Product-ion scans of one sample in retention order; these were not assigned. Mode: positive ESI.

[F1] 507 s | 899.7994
- Large: 794.6840, 841.7125
- Medium: 184.0732, 632.6286, 714.6454, 812.6917, 839.6862, 882.7345
- Small: 264.2707, 614.6318, 632.6572, 713.6240, 720.6891, 780.5809, 816.6515, 816.7017, 838.6887, 842.6552

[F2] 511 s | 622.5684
- Large: 264.2700, 339.2906, 604.6030
- Medium: 282.2802, 586.5924
- Small: 252.2707, 265.2495, 266.2878, 337.2752, 340.3535, 574.5969, 605.5498

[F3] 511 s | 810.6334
- Large: 264.2682, 419.3512, 630.6201, 792.6711
- Medium: 184.0733, 392.2907, 421.3719, 612.5985, 632.6270, 648.6249, 661.6151, 669.6171
- Small: 252.2693, 282.2773, 423.3899, 612.6216, 614.6280, 618.6237

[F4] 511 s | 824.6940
- Large: 644.6271, 824.6881
- Medium: 264.2702, 662.6406, 683.5926, 781.5718
- Small: 120.9653, 164.0088, 252.2691, 444.3536, 626.6189, 632.6392, 646.6460, 661.6082, 765.5759, 806.6969, 821.9635, 822.0759

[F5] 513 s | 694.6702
- Large: 676.6596, 694.6658
- Medium: 579.5390, 658.6452
- Small: 283.2810, 284.2844, 292.2997, 310.3204, 384.3802, 412.4138, 578.5375, 659.5662, 692.4364

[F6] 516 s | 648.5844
- Large: 262.2530, 613.5542, 630.6175, 631.5674
- Medium: 264.2677, 265.2720, 269.2256, 287.2354, 361.2729, 612.6100
- Small: 135.1172, 191.1808, 203.1786, 250.2535, 252.2711, 280.2619, 600.6326, 618.6268

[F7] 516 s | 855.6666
- Large: 714.6467, 844.6780, 855.6682
- Medium: 184.0734, 713.6396
- Small: 683.5959, 712.6249, 796.5970, 807.5847, 837.7059, 845.6769

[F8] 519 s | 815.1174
- Large: 184.0736, 634.6484, 652.6568, 796.6887
- Small: 125.0012, 185.0766, 264.2686, 265.2740, 266.2849, 284.2901, 302.3044, 368.3924, 616.6301, 633.6409, 635.6607, 653.6724, 797.6906, 812.0876

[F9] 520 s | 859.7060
- Large: 662.6110, 841.7174, 859.7025
- Medium: 339.2900, 397.3680, 398.3708, 425.4006, 426.4021, 661.6311, 679.6647, 680.6264
- Small: 184.0729, 311.2599, 312.2599, 340.2937, 660.6530, 677.6539, 678.6647

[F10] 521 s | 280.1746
- Large: 149.0239, 150.0273
- Medium: 205.0860, 206.0895
- Small: 93.0346, 121.0294, 122.0325

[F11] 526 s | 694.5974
- Large: 397.3304, 421.3320, 575.5020, 694.5939
- Medium: 579.5336
- Small: 245.2267, 263.2340, 395.3174, 407.3148, 423.3487, 577.5183, 589.5200, 658.6441, 676.6580, 677.5740, 692.3777

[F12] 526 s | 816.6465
- Large: 184.0730, 675.6276
- Small: 185.0759, 654.6617, 798.6931, 814.0697

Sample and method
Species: Mus musculus
Treatment: high-fat diet
Time: 24 weeks of age
Material: sciatic nerve
Strain: C57BL/6
Dataset: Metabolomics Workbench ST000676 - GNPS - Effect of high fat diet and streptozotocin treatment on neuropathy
